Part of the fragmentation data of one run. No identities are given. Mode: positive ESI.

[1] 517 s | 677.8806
picco 102.0664: 603;
picco 117.0905: 168;
picco 124.0797: 642;
picco 133.0853: 1000;
picco 144.0760: 169;
picco 146.0931: 416;
picco 155.0985: 232;
picco 166.0901: 245;
picco 168.1071: 219;
picco 177.1121: 584;
picco 188.1027: 163;
picco 190.1197: 132;
picco 199.1253: 137;
picco 221.1385: 191

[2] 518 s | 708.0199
picco 102.0663: 577;
picco 115.0743: 102;
picco 117.0905: 175;
picco 124.0799: 547;
picco 133.0851: 1000;
picco 144.0762: 305;
picco 146.0930: 362;
picco 155.0990: 129;
picco 166.0898: 265;
picco 168.1074: 144;
picco 177.1119: 411;
picco 188.1026: 151;
picco 221.1376: 111;
picco 326.2429: 108

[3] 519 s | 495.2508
picco 118.0313: 244;
picco 121.1005: 34;
picco 134.0264: 535;
picco 136.0421: 1000;
picco 137.0447: 40;
picco 138.0382: 35;
picco 147.1122: 35;
picco 191.1794: 49;
picco 209.1896: 42;
picco 326.2151: 53;
picco 344.2250: 341;
picco 345.2284: 60;
picco 362.2358: 485;
picco 363.2386: 92

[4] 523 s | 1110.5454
picco 130.0846: 62;
picco 134.0265: 47;
picco 147.1122: 246;
picco 302.1476: 65;
picco 362.2347: 157;
picco 363.2437: 38;
picco 486.3944: 60;
picco 495.2585: 137;
picco 496.2578: 39;
picco 498.3898: 1000;
picco 499.3929: 180;
picco 500.3979: 51;
picco 616.3093: 50;
picco 617.3166: 39

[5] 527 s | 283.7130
picco 105.0318: 41;
picco 142.0406: 37;
picco 191.0843: 51;
picco 192.0936: 339;
picco 193.0978: 44;
picco 202.0767: 34;
picco 203.0851: 162;
picco 204.0911: 78;
picco 205.1008: 175;
picco 206.1033: 34;
picco 220.0881: 1000;
picco 221.0920: 168;
picco 235.1120: 119;
picco 263.1060: 27

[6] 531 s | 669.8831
picco 129.1015: 283;
picco 133.0853: 264;
picco 200.1281: 250;
picco 239.1390: 307;
picco 253.1547: 267;
picco 271.1652: 158;
picco 328.2229: 441;
picco 329.1825: 156;
picco 356.2180: 1000;
picco 357.2213: 172;
picco 370.2337: 309;
picco 469.3020: 626;
picco 470.3051: 169;
picco 570.3289: 226

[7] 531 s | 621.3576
picco 102.0664: 610;
picco 124.0797: 590;
picco 129.1017: 216;
picco 133.0854: 1000;
picco 146.0933: 398;
picco 155.0984: 221;
picco 168.1069: 199;
picco 177.1120: 552;
picco 200.1279: 245;
picco 232.1290: 193;
picco 239.1390: 213;
picco 328.2240: 257;
picco 356.2180: 640;
picco 469.3017: 385

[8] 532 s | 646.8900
picco 102.0664: 440;
picco 117.0905: 169;
picco 124.0800: 584;
picco 133.0856: 1000;
picco 144.0762: 152;
picco 146.0929: 329;
picco 155.0983: 240;
picco 166.0901: 155;
picco 168.1069: 218;
picco 177.1119: 512;
picco 188.1031: 157;
picco 190.1190: 101;
picco 199.1253: 184;
picco 221.1389: 193

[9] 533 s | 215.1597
picco 95.0881: 167;
picco 98.0590: 505;
picco 99.0590: 146;
picco 114.0904: 323;
picco 119.0551: 177;
picco 127.0463: 177;
picco 134.9632: 135;
picco 138.1237: 312;
picco 167.0774: 214;
picco 189.0667: 188;
picco 191.0856: 1000;
picco 192.0942: 318;
picco 193.0955: 182;
picco 212.1418: 182

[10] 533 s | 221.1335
picco 120.0561: 112;
picco 120.9399: 98;
picco 129.9134: 118;
picco 133.0723: 112;
picco 134.9547: 181;
picco 135.0402: 108;
picco 136.0083: 91;
picco 178.0741: 112;
picco 189.0672: 122;
picco 191.0853: 1000;
picco 192.0870: 240;
picco 193.0990: 101;
picco 194.1032: 108;
picco 203.0856: 223

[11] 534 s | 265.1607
picco 95.0838: 292;
picco 104.0509: 150;
picco 105.0343: 153;
picco 107.0740: 126;
picco 115.0531: 1000;
picco 169.0448: 129;
picco 178.0787: 303;
picco 191.0857: 490;
picco 192.0925: 541;
picco 193.1021: 259;
picco 202.0755: 252;
picco 219.0803: 163;
picco 220.0850: 126;
picco 221.0993: 133

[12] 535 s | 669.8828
picco 129.1015: 244;
picco 133.0853: 141;
picco 172.1332: 108;
picco 200.1281: 206;
picco 239.1387: 257;
picco 257.1499: 137;
picco 328.2234: 386;
picco 356.2179: 1000;
picco 357.2209: 192;
picco 370.2338: 103;
picco 469.3017: 672;
picco 470.3054: 157;
picco 570.3292: 236;
picco 570.8307: 152

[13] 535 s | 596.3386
picco 116.0696: 329;
picco 138.1271: 105;
picco 159.0917: 477;
picco 170.0599: 139;
picco 182.1173: 146;
picco 257.1288: 106;
picco 267.2066: 664;
picco 285.1233: 1000;
picco 286.1268: 150;
picco 295.2017: 435;
picco 297.1806: 281;
picco 302.1497: 731;
picco 303.1529: 97;
picco 481.2810: 110

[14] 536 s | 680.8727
picco 102.0663: 581;
picco 117.0905: 333;
picco 124.0798: 647;
picco 133.0854: 998;
picco 146.0934: 354;
picco 177.1124: 654;
picco 200.1281: 233;
picco 253.1541: 566;
picco 271.1659: 303;
picco 342.2386: 235;
picco 356.2172: 394;
picco 370.2337: 1000;
picco 483.3174: 543;
picco 680.8767: 407

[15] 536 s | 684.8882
picco 102.0665: 496;
picco 117.0901: 351;
picco 124.0799: 364;
picco 133.0854: 1000;
picco 146.0929: 389;
picco 155.0983: 213;
picco 177.1121: 620;
picco 221.1381: 259;
picco 253.1548: 641;
picco 271.1654: 321;
picco 342.2381: 306;
picco 370.2331: 847;
picco 483.3170: 539;
picco 680.8782: 224

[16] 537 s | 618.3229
picco 102.0665: 185;
picco 117.0901: 66;
picco 124.0801: 164;
picco 133.0853: 270;
picco 144.0768: 49;
picco 146.0933: 64;
picco 155.0987: 48;
picco 166.0906: 30;
picco 168.1071: 32;
picco 177.1114: 91;
picco 335.1943: 73;
picco 475.2681: 35;
picco 521.2727: 133;
picco 618.3248: 1000

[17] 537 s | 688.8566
picco 102.0663: 424;
picco 117.0903: 350;
picco 124.0796: 569;
picco 133.0854: 1000;
picco 144.0768: 185;
picco 146.0934: 341;
picco 168.1074: 228;
picco 177.1121: 539;
picco 221.1387: 256;
picco 253.1547: 276;
picco 256.2634: 207;
picco 370.2329: 413;
picco 483.3179: 217;
picco 688.8614: 226

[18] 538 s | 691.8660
picco 102.0666: 386;
picco 117.0904: 424;
picco 124.0801: 650;
picco 133.0854: 1000;
picco 144.0764: 269;
picco 146.0932: 385;
picco 155.0985: 306;
picco 166.0907: 208;
picco 177.1119: 603;
picco 188.1035: 174;
picco 221.1391: 235;
picco 256.2635: 266;
picco 688.8629: 177;
picco 691.8677: 167

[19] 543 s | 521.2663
picco 102.0667: 544;
picco 109.0742: 163;
picco 115.0738: 92;
picco 118.0311: 235;
picco 124.0798: 590;
picco 133.0856: 1000;
picco 134.0264: 322;
picco 136.0418: 814;
picco 144.0760: 154;
picco 146.0928: 258;
picco 177.1121: 256;
picco 370.2401: 241;
picco 388.2514: 309;
picco 389.2527: 124

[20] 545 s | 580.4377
picco 102.0664: 731;
picco 113.0595: 74;
picco 117.0902: 211;
picco 124.0799: 646;
picco 131.0697: 80;
picco 133.0853: 1000;
picco 134.0886: 70;
picco 144.0763: 195;
picco 146.0930: 349;
picco 155.0983: 144;
picco 166.0897: 118;
picco 168.1064: 107;
picco 177.1120: 358;
picco 188.1029: 75

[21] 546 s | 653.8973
picco 102.0660: 323;
picco 124.0797: 349;
picco 129.1019: 243;
picco 133.0853: 577;
picco 146.0928: 210;
picco 177.1121: 334;
picco 200.1281: 232;
picco 239.1387: 228;
picco 244.2626: 212;
picco 328.2234: 340;
picco 356.2180: 1000;
picco 357.2206: 179;
picco 455.2866: 494;
picco 554.3420: 204

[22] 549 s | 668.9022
picco 102.0668: 136;
picco 124.0794: 177;
picco 129.1011: 229;
picco 133.0851: 377;
picco 177.1119: 243;
picco 200.1279: 210;
picco 239.1393: 207;
picco 257.1498: 175;
picco 328.2221: 350;
picco 356.2179: 1000;
picco 357.2221: 185;
picco 455.2866: 330;
picco 469.3012: 167;
picco 571.3340: 161

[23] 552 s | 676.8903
picco 133.0853: 121;
picco 143.1173: 131;
picco 182.1171: 117;
picco 200.1281: 110;
picco 253.1546: 704;
picco 254.1574: 106;
picco 271.1649: 438;
picco 329.1822: 93;
picco 342.2383: 298;
picco 370.2335: 1000;
picco 371.2363: 198;
picco 483.3171: 413;
picco 484.3203: 107;
picco 577.3364: 130

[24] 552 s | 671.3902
picco 102.0662: 226;
picco 124.0792: 233;
picco 133.0853: 391;
picco 143.1174: 339;
picco 182.1177: 403;
picco 187.1078: 328;
picco 225.1239: 709;
picco 243.1340: 373;
picco 253.1547: 1000;
picco 271.1652: 391;
picco 329.1818: 312;
picco 342.2021: 469;
picco 342.2377: 228;
picco 370.2333: 614

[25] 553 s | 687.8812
picco 102.0664: 534;
picco 124.0796: 503;
picco 133.0851: 1000;
picco 146.0932: 344;
picco 155.0988: 238;
picco 177.1124: 513;
picco 200.1274: 233;
picco 253.1549: 782;
picco 271.1652: 472;
picco 342.2385: 321;
picco 370.2336: 993;
picco 483.3168: 370;
picco 588.3270: 239;
picco 687.8860: 711

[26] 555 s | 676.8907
picco 133.0853: 173;
picco 143.1174: 111;
picco 182.1175: 106;
picco 200.1279: 111;
picco 253.1544: 676;
picco 254.1575: 102;
picco 271.1651: 427;
picco 342.2385: 283;
picco 370.2335: 1000;
picco 371.2368: 190;
picco 483.3174: 499;
picco 484.3201: 126;
picco 577.3362: 171;
picco 577.8378: 111

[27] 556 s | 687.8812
picco 99.0794: 208;
picco 102.0664: 444;
picco 117.0902: 220;
picco 124.0799: 575;
picco 133.0853: 1000;
picco 144.0763: 174;
picco 146.0930: 382;
picco 155.0983: 216;
picco 168.1066: 179;
picco 177.1122: 555;
picco 221.1385: 195;
picco 253.1547: 321;
picco 370.2332: 370;
picco 687.8848: 306

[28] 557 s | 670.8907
picco 102.0665: 466;
picco 117.0903: 260;
picco 124.0798: 531;
picco 133.0852: 1000;
picco 144.0760: 187;
picco 146.0933: 334;
picco 155.0986: 265;
picco 177.1119: 535;
picco 221.1387: 199;
picco 225.1234: 553;
picco 243.1340: 347;
picco 314.2073: 267;
picco 342.2021: 835;
picco 455.2863: 360

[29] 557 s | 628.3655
picco 102.0664: 529;
picco 117.0902: 209;
picco 124.0798: 585;
picco 133.0853: 1000;
picco 146.0934: 368;
picco 155.0987: 229;
picco 166.0899: 171;
picco 168.1068: 171;
picco 177.1119: 548;
picco 221.1383: 176;
picco 253.1546: 284;
picco 271.1652: 196;
picco 370.2336: 348;
picco 483.3176: 169

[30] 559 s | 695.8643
picco 102.0665: 419;
picco 117.0903: 350;
picco 124.0797: 384;
picco 133.0853: 1000;
picco 144.0762: 213;
picco 146.0932: 322;
picco 155.0981: 213;
picco 166.0900: 211;
picco 168.1068: 151;
picco 177.1121: 521;
picco 188.1031: 164;
picco 221.1392: 234;
picco 692.8793: 119;
picco 695.8703: 310

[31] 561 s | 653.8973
picco 102.0663: 487;
picco 117.0900: 279;
picco 124.0799: 596;
picco 133.0854: 974;
picco 144.0761: 246;
picco 146.0931: 337;
picco 155.0982: 257;
picco 166.0894: 224;
picco 177.1121: 573;
picco 225.1232: 640;
picco 243.1342: 443;
picco 314.2072: 300;
picco 342.2022: 1000;
picco 455.2860: 430

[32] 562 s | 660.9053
picco 102.0661: 553;
picco 117.0905: 232;
picco 124.0801: 628;
picco 133.0853: 1000;
picco 144.0760: 142;
picco 146.0931: 337;
picco 155.0985: 173;
picco 166.0896: 179;
picco 168.1068: 191;
picco 177.1122: 558;
picco 221.1385: 190;
picco 356.2166: 177;
picco 370.2339: 143;
picco 469.3002: 145

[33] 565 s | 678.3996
picco 124.0797: 150;
picco 129.1013: 328;
picco 133.0852: 271;
picco 177.1118: 156;
picco 200.1278: 225;
picco 239.1387: 251;
picco 265.0857: 205;
picco 328.2227: 404;
picco 339.1234: 170;
picco 356.2179: 1000;
picco 357.2207: 184;
picco 370.2335: 238;
picco 469.3018: 508;
picco 578.3431: 178

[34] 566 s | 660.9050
picco 129.1013: 308;
picco 133.0852: 148;
picco 172.1327: 159;
picco 200.1280: 209;
picco 239.1392: 310;
picco 257.1498: 130;
picco 328.2227: 414;
picco 329.1824: 151;
picco 356.2177: 1000;
picco 357.2211: 190;
picco 469.3019: 490;
picco 470.3045: 124;
picco 561.3504: 194;
picco 561.8510: 112

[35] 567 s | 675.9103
picco 129.1018: 274;
picco 172.1329: 130;
picco 200.1280: 226;
picco 239.1388: 276;
picco 257.1497: 128;
picco 265.0862: 227;
picco 293.0811: 246;
picco 328.2232: 416;
picco 339.1226: 314;
picco 356.2179: 1000;
picco 357.2213: 187;
picco 469.3020: 506;
picco 578.3426: 157;
picco 671.9017: 212

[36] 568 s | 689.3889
picco 102.0664: 436;
picco 117.0900: 263;
picco 124.0798: 511;
picco 133.0854: 1000;
picco 146.0929: 324;
picco 155.0987: 192;
picco 177.1123: 557;
picco 200.1274: 223;
picco 328.2218: 219;
picco 356.2179: 518;
picco 469.3026: 246;
picco 589.3311: 232;
picco 687.8697: 289;
picco 689.3909: 350

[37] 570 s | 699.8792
picco 99.0793: 243;
picco 102.0664: 422;
picco 117.0899: 268;
picco 124.0798: 477;
picco 133.0853: 1000;
picco 146.0932: 362;
picco 155.0982: 181;
picco 157.1222: 202;
picco 168.1068: 178;
picco 177.1121: 538;
picco 221.1384: 231;
picco 361.1043: 207;
picco 696.8740: 271;
picco 699.8836: 412

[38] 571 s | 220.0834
picco 115.0533: 25;
picco 165.0698: 108;
picco 189.0697: 153;
picco 190.0768: 138;
picco 191.0853: 1000;
picco 192.0914: 312;
picco 193.0958: 43;
picco 220.0871: 20

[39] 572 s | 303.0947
picco 105.0342: 49;
picco 191.0833: 116;
picco 192.0923: 261;
picco 193.0963: 505;
picco 194.0972: 85;
picco 203.0826: 96;
picco 204.0869: 224;
picco 205.0999: 101;
picco 206.1064: 199;
picco 220.0880: 192;
picco 221.0916: 1000;
picco 222.0946: 141;
picco 236.1155: 78;
picco 237.1206: 57

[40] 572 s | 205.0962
picco 114.0455: 55;
picco 115.0531: 68;
picco 126.0455: 53;
picco 127.0535: 389;
picco 128.0609: 235;
picco 142.0405: 80;
picco 155.0599: 477;
picco 165.0701: 127;
picco 178.0775: 225;
picco 189.0697: 361;
picco 190.0772: 469;
picco 191.0812: 69;
picco 202.0775: 983;
picco 203.0847: 1000

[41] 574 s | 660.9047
picco 143.1172: 127;
picco 182.1171: 139;
picco 200.1280: 131;
picco 253.1545: 756;
picco 254.1578: 111;
picco 271.1650: 443;
picco 329.1822: 123;
picco 342.2385: 301;
picco 370.2335: 1000;
picco 371.2368: 198;
picco 469.3016: 606;
picco 470.3048: 144;
picco 561.3502: 231;
picco 561.8522: 137

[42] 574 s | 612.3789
picco 124.0798: 255;
picco 129.1014: 1000;
picco 133.0855: 471;
picco 172.1332: 256;
picco 177.1124: 295;
picco 200.1277: 329;
picco 239.1389: 278;
picco 243.1820: 423;
picco 280.1090: 251;
picco 328.2218: 328;
picco 356.2173: 994;
picco 381.0404: 346;
picco 469.3021: 521;
picco 610.4894: 427

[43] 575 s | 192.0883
picco 115.0533: 77;
picco 152.0615: 62;
picco 164.0617: 28;
picco 165.0700: 456;
picco 166.0732: 61;
picco 176.0614: 31;
picco 178.0770: 25;
picco 188.0611: 24;
picco 189.0697: 958;
picco 190.0767: 514;
picco 192.0919: 1000

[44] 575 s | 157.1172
picco 101.0385: 83;
picco 108.0684: 37;
picco 113.0360: 85;
picco 114.0459: 57;
picco 115.0533: 1000;
picco 116.0604: 644;
picco 126.0470: 157;
picco 127.0533: 496;
picco 128.0604: 226;
picco 129.0443: 48;
picco 129.0683: 81;
picco 144.0562: 578;
picco 145.0630: 44;
picco 155.0600: 560

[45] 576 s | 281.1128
picco 105.0326: 45;
picco 115.0534: 61;
picco 190.0773: 66;
picco 191.0852: 530;
picco 192.0928: 881;
picco 193.0967: 143;
picco 202.0775: 192;
picco 203.0849: 287;
picco 204.0920: 135;
picco 205.1004: 151;
picco 219.0802: 78;
picco 220.0880: 1000;
picco 221.0916: 165;
picco 235.1115: 79

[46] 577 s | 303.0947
picco 105.0687: 165;
picco 129.1002: 171;
picco 191.0818: 112;
picco 192.0912: 195;
picco 193.0970: 453;
picco 194.0998: 134;
picco 203.0821: 142;
picco 204.0908: 116;
picco 205.0955: 142;
picco 206.1043: 192;
picco 220.0875: 303;
picco 221.0924: 1000;
picco 222.0943: 187;
picco 303.0980: 180

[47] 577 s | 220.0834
picco 115.0536: 25;
picco 165.0699: 100;
picco 189.0699: 134;
picco 190.0771: 119;
picco 191.0854: 1000;
picco 192.0918: 364;
picco 193.0962: 49

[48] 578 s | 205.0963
picco 115.0538: 64;
picco 126.0461: 62;
picco 127.0537: 439;
picco 128.0610: 247;
picco 142.0410: 81;
picco 145.0647: 64;
picco 155.0600: 485;
picco 165.0702: 133;
picco 178.0777: 244;
picco 189.0699: 346;
picco 190.0774: 531;
picco 191.0815: 83;
picco 202.0777: 815;
picco 203.0851: 1000

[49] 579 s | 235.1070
picco 105.0331: 53;
picco 115.0539: 100;
picco 155.0602: 79;
picco 190.0777: 154;
picco 191.0856: 594;
picco 192.0927: 381;
picco 193.0956: 88;
picco 202.0777: 992;
picco 203.0838: 671;
picco 204.0912: 261;
picco 205.0989: 72;
picco 219.0806: 204;
picco 220.0879: 1000;
picco 221.0910: 89

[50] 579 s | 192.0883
picco 98.0583: 24;
picco 107.0478: 29;
picco 115.0537: 75;
picco 135.0420: 18;
picco 152.0607: 57;
picco 165.0696: 415;
picco 166.0738: 51;
picco 176.0629: 29;
picco 178.0792: 37;
picco 189.0697: 832;
picco 190.0766: 467;
picco 190.1050: 20;
picco 192.0914: 1000

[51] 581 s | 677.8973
picco 102.0666: 473;
picco 117.0900: 246;
picco 124.0798: 471;
picco 133.0851: 808;
picco 146.0931: 337;
picco 155.0984: 194;
picco 168.1072: 149;
picco 177.1121: 365;
picco 253.1546: 725;
picco 271.1650: 475;
picco 342.2386: 297;
picco 370.2337: 1000;
picco 371.2358: 195;
picco 469.3022: 395

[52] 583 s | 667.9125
picco 99.0795: 159;
picco 102.0664: 514;
picco 117.0903: 231;
picco 124.0799: 549;
picco 133.0853: 1000;
picco 144.0759: 167;
picco 146.0931: 397;
picco 155.0986: 211;
picco 166.0899: 174;
picco 177.1120: 553;
picco 221.1385: 230;
picco 253.1550: 235;
picco 370.2334: 362;
picco 483.3181: 148

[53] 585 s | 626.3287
picco 99.0794: 154;
picco 102.0664: 674;
picco 115.0743: 107;
picco 117.0905: 226;
picco 124.0801: 545;
picco 133.0852: 1000;
picco 144.0761: 228;
picco 146.0931: 268;
picco 155.0983: 128;
picco 166.0896: 132;
picco 168.1068: 129;
picco 177.1120: 374;
picco 221.1391: 93;
picco 626.3333: 151

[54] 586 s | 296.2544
picco 95.0840: 74;
picco 107.0846: 70;
picco 115.0540: 110;
picco 137.0320: 76;
picco 178.0797: 95;
picco 191.0849: 299;
picco 192.0927: 405;
picco 202.0782: 131;
picco 203.0823: 148;
picco 204.0899: 105;
picco 205.0990: 111;
picco 220.0884: 1000;
picco 221.0928: 138;
picco 235.1136: 171

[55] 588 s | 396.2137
picco 118.0858: 15;
picco 126.0335: 15;
picco 130.0498: 17;
picco 172.0397: 51;
picco 192.0898: 17;
picco 203.0875: 17;
picco 214.0514: 25;
picco 220.0890: 37;
picco 235.1144: 22;
picco 265.1772: 189;
picco 266.1810: 16;
picco 322.3107: 15;
picco 378.2071: 17;
picco 396.2177: 1000

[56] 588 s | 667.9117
picco 102.0664: 376;
picco 117.0900: 281;
picco 124.0798: 368;
picco 129.1014: 257;
picco 133.0855: 823;
picco 146.0931: 285;
picco 177.1123: 452;
picco 214.1437: 209;
picco 253.1548: 274;
picco 342.2383: 433;
picco 370.2337: 1000;
picco 371.2365: 190;
picco 483.3172: 662;
picco 561.8520: 177

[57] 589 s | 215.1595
picco 114.0458: 53;
picco 114.0901: 30;
picco 115.0539: 51;
picco 116.9671: 25;
picco 134.9558: 27;
picco 139.1283: 25;
picco 154.0666: 49;
picco 155.0619: 27;
picco 165.0692: 66;
picco 176.0667: 36;
picco 189.0691: 108;
picco 190.0790: 104;
picco 191.0858: 1000;
picco 192.0938: 207

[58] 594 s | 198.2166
picco 97.1018: 376;
picco 98.0561: 414;
picco 106.9924: 312;
picco 109.0988: 293;
picco 124.1115: 287;
picco 134.9910: 274;
picco 137.0694: 299;
picco 142.0397: 369;
picco 145.9881: 331;
picco 151.0013: 280;
picco 153.0659: 548;
picco 154.0731: 1000;
picco 169.1323: 356;
picco 191.0863: 401

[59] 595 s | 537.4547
picco 129.1017: 34;
picco 130.0859: 54;
picco 147.1126: 97;
picco 198.2216: 23;
picco 240.2317: 29;
picco 258.2431: 28;
picco 266.2846: 27;
picco 280.2245: 1000;
picco 281.2283: 143;
picco 284.2949: 30;
picco 366.3372: 24

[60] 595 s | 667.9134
picco 102.0665: 489;
picco 117.0899: 293;
picco 124.0801: 621;
picco 133.0853: 1000;
picco 146.0935: 435;
picco 155.0989: 293;
picco 168.1066: 201;
picco 177.1122: 562;
picco 199.1250: 168;
picco 221.1383: 244;
picco 328.2246: 157;
picco 356.2178: 413;
picco 370.2344: 177;
picco 469.3028: 281

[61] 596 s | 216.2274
picco 115.0522: 67;
picco 126.9661: 35;
picco 128.0580: 30;
picco 132.0232: 33;
picco 142.0408: 28;
picco 146.0620: 30;
picco 165.0710: 225;
picco 189.0695: 134;
picco 190.0751: 86;
picco 191.0854: 1000;
picco 192.0926: 343;
picco 198.2219: 37;
picco 202.0807: 37;
picco 204.0946: 60

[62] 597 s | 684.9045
picco 102.0663: 226;
picco 117.0903: 133;
picco 124.0798: 238;
picco 133.0853: 422;
picco 143.1174: 138;
picco 146.0933: 165;
picco 177.1122: 248;
picco 253.1546: 753;
picco 271.1653: 459;
picco 342.2389: 319;
picco 370.2336: 1000;
picco 371.2366: 205;
picco 483.3169: 536;
picco 585.3511: 191

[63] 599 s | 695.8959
picco 99.0793: 164;
picco 102.0665: 406;
picco 117.0902: 275;
picco 124.0800: 479;
picco 133.0853: 1000;
picco 146.0934: 320;
picco 155.0983: 174;
picco 166.0901: 171;
picco 177.1124: 492;
picco 253.1550: 388;
picco 271.1657: 202;
picco 370.2337: 439;
picco 483.3176: 224;
picco 695.9002: 338

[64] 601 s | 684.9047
picco 124.0795: 111;
picco 133.0854: 191;
picco 177.1124: 117;
picco 182.1174: 121;
picco 253.1546: 671;
picco 254.1576: 110;
picco 271.1653: 415;
picco 342.2385: 276;
picco 370.2337: 1000;
picco 371.2365: 201;
picco 483.3175: 488;
picco 484.3209: 125;
picco 585.3508: 162;
picco 585.8516: 115

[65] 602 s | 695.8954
picco 102.0666: 430;
picco 117.0901: 288;
picco 124.0801: 574;
picco 133.0854: 1000;
picco 146.0935: 361;
picco 155.0982: 177;
picco 177.1123: 479;
picco 221.1381: 181;
picco 253.1543: 344;
picco 271.1645: 226;
picco 342.2379: 158;
picco 370.2338: 409;
picco 483.3167: 214;
picco 695.8997: 347

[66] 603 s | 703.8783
picco 102.0664: 411;
picco 117.0902: 294;
picco 124.0798: 560;
picco 133.0855: 1000;
picco 144.0762: 168;
picco 146.0930: 378;
picco 155.0988: 226;
picco 166.0902: 140;
picco 168.1070: 184;
picco 177.1123: 492;
picco 188.1028: 112;
picco 199.1258: 160;
picco 221.1380: 214;
picco 703.8835: 624

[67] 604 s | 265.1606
picco 98.9832: 771;
picco 123.0524: 104;
picco 123.1124: 138;
picco 126.0884: 111;
picco 191.0855: 684;
picco 192.0942: 1000;
picco 193.0984: 155;
picco 202.0800: 165;
picco 203.0845: 232;
picco 204.0914: 205;
picco 219.0774: 165;
picco 220.0871: 367;
picco 220.1093: 108;
picco 221.0900: 175

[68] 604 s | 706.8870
picco 102.0663: 585;
picco 117.0904: 252;
picco 124.0796: 559;
picco 133.0855: 1000;
picco 144.0761: 127;
picco 146.0928: 244;
picco 155.0979: 138;
picco 166.0901: 120;
picco 168.1069: 102;
picco 177.1127: 355;
picco 188.1034: 94;
picco 703.8842: 230;
picco 704.3844: 183;
picco 706.8928: 146

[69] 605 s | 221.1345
picco 114.9489: 46;
picco 115.0550: 60;
picco 152.0606: 46;
picco 165.0717: 120;
picco 178.0792: 55;
picco 189.0705: 306;
picco 190.0765: 173;
picco 191.0859: 1000;
picco 192.0913: 406;
picco 193.0972: 38;
picco 201.9885: 37;
picco 202.0758: 84;
picco 204.0926: 34;
picco 218.0694: 39

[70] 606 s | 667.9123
picco 133.0854: 117;
picco 143.1172: 114;
picco 182.1175: 100;
picco 200.1278: 101;
picco 253.1545: 659;
picco 271.1651: 411;
picco 342.2386: 284;
picco 370.2336: 1000;
picco 371.2365: 197;
picco 483.3168: 541;
picco 484.3198: 140;
picco 568.3581: 201;
picco 568.8601: 132;
picco 667.9177: 104

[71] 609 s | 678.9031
picco 102.0665: 503;
picco 117.0902: 241;
picco 124.0798: 576;
picco 133.0854: 1000;
picco 146.0932: 306;
picco 155.0984: 255;
picco 177.1122: 450;
picco 199.1251: 158;
picco 221.1382: 211;
picco 253.1545: 241;
picco 271.1651: 188;
picco 370.2331: 337;
picco 483.3174: 188;
picco 678.9064: 290

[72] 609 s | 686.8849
picco 102.0666: 499;
picco 117.0903: 227;
picco 124.0800: 541;
picco 133.0852: 1000;
picco 144.0763: 141;
picco 146.0932: 364;
picco 155.0987: 227;
picco 168.1071: 176;
picco 177.1119: 487;
picco 199.1250: 137;
picco 221.1382: 215;
picco 253.1541: 132;
picco 370.2329: 185;
picco 686.8919: 474

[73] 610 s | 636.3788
picco 102.0664: 683;
picco 117.0903: 227;
picco 124.0801: 638;
picco 133.0853: 1000;
picco 144.0764: 151;
picco 146.0931: 403;
picco 155.0984: 281;
picco 168.1067: 190;
picco 177.1119: 544;
picco 188.1035: 111;
picco 190.1200: 125;
picco 199.1246: 142;
picco 221.1386: 219;
picco 265.1644: 110

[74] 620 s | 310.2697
picco 111.0887: 139;
picco 127.9799: 156;
picco 129.1028: 186;
picco 130.0665: 165;
picco 139.9973: 195;
picco 143.0143: 143;
picco 157.9689: 139;
picco 162.0200: 156;
picco 179.9949: 190;
picco 184.0240: 221;
picco 220.0924: 294;
picco 292.2957: 195;
picco 306.2417: 1000;
picco 307.2434: 606

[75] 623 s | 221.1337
picco 95.0835: 58;
picco 97.1004: 56;
picco 97.9908: 75;
picco 105.0314: 69;
picco 118.9305: 54;
picco 129.0735: 61;
picco 165.0701: 66;
picco 189.0700: 160;
picco 189.0914: 116;
picco 191.0860: 1000;
picco 191.1224: 54;
picco 192.0926: 414;
picco 203.0841: 81;
picco 204.0931: 96

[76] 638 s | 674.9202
picco 102.0664: 529;
picco 117.0903: 221;
picco 124.0800: 553;
picco 133.0854: 1000;
picco 144.0764: 141;
picco 146.0931: 365;
picco 155.0987: 234;
picco 166.0901: 127;
picco 168.1068: 198;
picco 177.1120: 502;
picco 188.1032: 109;
picco 199.1255: 134;
picco 221.1382: 189;
picco 370.2333: 162

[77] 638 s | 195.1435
picco 98.0592: 1000;
picco 100.0733: 225;
picco 107.0481: 244;
picco 123.0051: 221;
picco 124.1106: 169;
picco 132.0800: 235;
picco 135.0432: 338;
picco 141.1400: 183;
picco 150.0946: 197;
picco 154.0728: 474;
picco 163.0853: 216;
picco 169.1359: 225;
picco 190.0751: 183;
picco 191.0858: 625

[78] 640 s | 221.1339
picco 112.0215: 50;
picco 129.0643: 46;
picco 135.0419: 50;
picco 149.0242: 53;
picco 165.0749: 108;
picco 166.0725: 82;
picco 189.0675: 89;
picco 190.0814: 80;
picco 191.0863: 1000;
picco 192.0926: 294;
picco 193.0946: 78;
picco 203.0851: 57;
picco 204.0938: 108;
picco 216.0900: 74

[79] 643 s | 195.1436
picco 98.0587: 842;
picco 100.0741: 497;
picco 107.0483: 291;
picco 108.0798: 267;
picco 124.1094: 327;
picco 135.0426: 503;
picco 153.0671: 309;
picco 154.0724: 643;
picco 155.0757: 236;
picco 164.1083: 267;
picco 190.0764: 297;
picco 191.0847: 1000;
picco 192.0919: 321;
picco 193.1024: 473

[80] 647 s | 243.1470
picco 95.0838: 186;
picco 98.0569: 215;
picco 99.0624: 169;
picco 120.0795: 1000;
picco 130.0229: 203;
picco 149.0431: 209;
picco 153.0668: 192;
picco 154.0717: 339;
picco 167.9544: 282;
picco 170.0260: 186;
picco 178.0363: 169;
picco 191.0849: 226;
picco 192.0930: 294;
picco 204.0908: 232

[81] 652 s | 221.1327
picco 96.0091: 131;
picco 109.9911: 107;
picco 124.0077: 152;
picco 165.0767: 131;
picco 166.0729: 104;
picco 176.0358: 86;
picco 189.0699: 381;
picco 190.0815: 131;
picco 191.0855: 1000;
picco 191.1094: 176;
picco 192.0930: 762;
picco 202.0764: 113;
picco 205.0630: 101;
picco 205.0943: 238

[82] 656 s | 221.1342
picco 106.0691: 66;
picco 115.0503: 71;
picco 119.0505: 80;
picco 123.0148: 83;
picco 152.0667: 87;
picco 156.1167: 73;
picco 165.0666: 73;
picco 167.0541: 83;
picco 189.0719: 132;
picco 191.0851: 1000;
picco 192.0901: 376;
picco 202.0744: 78;
picco 203.0855: 130;
picco 204.0903: 80

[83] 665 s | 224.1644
picco 95.0843: 218;
picco 97.9896: 177;
picco 102.9413: 190;
picco 104.0520: 238;
picco 136.9339: 184;
picco 152.9597: 204;
picco 156.0605: 211;
picco 157.0489: 204;
picco 162.9463: 177;
picco 191.0864: 1000;
picco 203.0855: 265;
picco 219.0864: 231;
picco 220.0844: 197;
picco 221.0795: 190

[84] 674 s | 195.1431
picco 98.0588: 1000;
picco 99.0638: 159;
picco 100.0755: 134;
picco 108.0539: 129;
picco 117.0697: 129;
picco 123.0346: 164;
picco 124.1113: 259;
picco 125.1058: 189;
picco 135.0421: 458;
picco 153.0745: 139;
picco 154.0719: 279;
picco 156.0835: 139;
picco 191.0824: 129;
picco 192.0928: 274

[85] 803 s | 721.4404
picco 99.0792: 198;
picco 102.0666: 490;
picco 108.0849: 172;
picco 115.0745: 182;
picco 117.0905: 476;
picco 124.0800: 507;
picco 133.0854: 1000;
picco 134.0264: 284;
picco 136.0421: 239;
picco 144.0766: 246;
picco 146.0934: 296;
picco 166.0902: 182;
picco 177.1124: 416;
picco 344.2254: 228

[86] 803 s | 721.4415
picco 99.0793: 182;
picco 102.0665: 489;
picco 108.0847: 195;
picco 117.0903: 546;
picco 124.0798: 528;
picco 133.0854: 1000;
picco 134.0265: 365;
picco 136.0421: 312;
picco 144.0764: 268;
picco 146.0931: 264;
picco 166.0898: 224;
picco 177.1120: 460;
picco 344.2252: 329;
picco 362.2355: 219

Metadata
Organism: Photorhabdus or Xenorhabdus
Acquired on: impact
Preparation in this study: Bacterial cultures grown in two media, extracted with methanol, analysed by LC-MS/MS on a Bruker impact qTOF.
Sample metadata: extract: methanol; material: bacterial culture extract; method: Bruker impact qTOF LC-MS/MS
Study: PhotoXeno Thai screen
MassIVE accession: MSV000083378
